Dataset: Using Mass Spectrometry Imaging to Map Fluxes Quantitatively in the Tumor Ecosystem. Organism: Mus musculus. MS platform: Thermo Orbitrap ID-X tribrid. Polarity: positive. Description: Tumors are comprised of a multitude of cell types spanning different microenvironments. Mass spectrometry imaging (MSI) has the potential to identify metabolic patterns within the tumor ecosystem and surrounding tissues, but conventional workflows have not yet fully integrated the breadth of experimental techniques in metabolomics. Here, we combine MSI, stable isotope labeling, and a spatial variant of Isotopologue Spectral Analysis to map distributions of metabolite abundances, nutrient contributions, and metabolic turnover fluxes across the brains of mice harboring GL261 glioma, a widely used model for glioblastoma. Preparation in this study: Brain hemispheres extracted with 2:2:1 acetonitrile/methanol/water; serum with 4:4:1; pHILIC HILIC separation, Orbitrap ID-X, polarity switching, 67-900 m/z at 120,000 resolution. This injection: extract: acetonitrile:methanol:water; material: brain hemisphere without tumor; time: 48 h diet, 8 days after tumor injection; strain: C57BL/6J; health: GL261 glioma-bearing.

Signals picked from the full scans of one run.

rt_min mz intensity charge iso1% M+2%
1.96 90.055 2.4e4 - - -
1.96 324.092 1.1e4 - - -
1.96 203.111 1.1e4 - - -
1.96 118.086 9.5e3 - - -
1.96 123.080 8.3e3 - - -
1.96 80.045 6.5e3 - - -
1.96 210.133 4.1e3 - - -
1.96 751.626 4.1e3 - - -
1.96 829.695 3.8e3 - - -
1.99 242.100 3.1e4 - - -
1.99 121.086 1.2e4 - - -
1.99 202.104 1.2e4 - - -
1.99 318.135 1.1e4 - - -
1.99 246.114 7.7e3 - - -
1.99 118.065 6.9e3 - - -
1.99 181.064 6.5e3 - - -
1.99 175.108 6.0e3 - - -
1.99 170.092 5.3e3 - - -
1.99 103.131 5.1e3 - - -
1.99 311.127 4.9e3 - - -
1.99 468.389 3.7e3 - - -
1.99 815.617 3.1e3 - - -
1.99 77.026 2.7e3 - - -
1.99 771.564 2.6e3 - - -
2.02 141.066 1.3e4 - - -
2.02 87.044 6.1e3 - - -
2.02 74.096 6.0e3 - - -
2.02 103.075 5.9e3 - - -
2.02 160.097 5.1e3 - - -
2.02 767.533 5.1e3 - - -
2.02 117.032 4.8e3 - - -
2.02 172.116 3.7e3 - - -
2.02 104.107 3.4e3 - - -
2.02 258.170 2.7e3 - - -
2.02 781.593 2.7e3 - - -
2.02 761.559 2.5e3 - - -
2.05 136.062 5.0e4 - - -
2.05 93.045 1.1e4 - - -
2.05 111.055 5.3e3 - - -
2.05 840.555 4.7e3 - - -
2.05 163.133 4.6e3 - - -
2.05 400.305 4.4e3 - - -
2.05 444.332 4.2e3 - - -
2.05 101.060 4.1e3 - - -
2.05 100.112 3.9e3 - - -
2.05 149.023 3.7e3 - - -
2.05 131.048 3.2e3 - - -
2.05 204.089 2.9e3 - - -
2.08 104.037 4.6e4 1 5 -
2.08 81.044 4.0e4 - - -
2.08 138.091 1.9e4 - - -
2.08 112.050 9.1e3 - - -
2.08 199.180 7.1e3 - - -
2.08 371.315 5.7e3 - - -
2.08 75.010 4.8e3 - - -
2.08 72.081 4.6e3 - - -
2.08 233.157 3.4e3 - - -
2.08 152.082 3.1e3 - - -
2.08 97.076 3.1e3 - - -
2.08 692.601 3.0e3 - - -
2.08 251.185 2.5e3 - - -
2.11 194.085 4.0e4 1 8 -
2.11 304.212 1.6e4 1 15 -
2.11 118.086 1.2e4 - - -
2.11 89.060 8.8e3 - - -
2.11 144.066 8.3e3 - - -
2.11 88.076 7.7e3 - - -
2.11 615.458 6.9e3 1 46 -
2.11 125.071 6.0e3 - - -
2.11 432.238 5.8e3 - - -
2.11 252.109 5.2e3 - - -
2.11 739.175 4.5e3 - - -
2.11 383.218 4.4e3 - - -
2.11 816.602 4.1e3 - - -
2.11 188.037 3.9e3 - - -
2.11 113.107 3.5e3 - - -
2.11 734.548 3.3e3 - - -
2.11 187.096 2.8e3 - - -
2.11 98.060 2.7e3 - - -
2.11 152.107 2.5e3 - - -
2.14 283.129 1.0e4 - - -
2.14 145.134 8.9e3 - - -
2.14 246.165 8.8e3 - - -
2.14 116.071 6.5e3 - - -
2.14 146.081 4.7e3 - - -
2.14 77.013 3.9e3 - - -
2.17 212.092 4.3e4 - - -
2.17 116.037 6.8e3 - - -
2.17 532.385 6.5e3 - - -
2.17 93.034 5.5e3 - - -
2.17 180.032 5.0e3 - - -
2.17 132.138 3.2e3 - - -
2.17 380.337 3.0e3 - - -
2.17 102.055 2.8e3 - - -
2.17 277.128 2.5e3 - - -
2.20 104.071 4.6e4 1 5 -
2.20 114.055 1.8e4 - - -
2.20 88.112 1.3e4 - - -
2.20 205.118 9.2e3 - - -
2.20 132.102 7.5e3 - - -
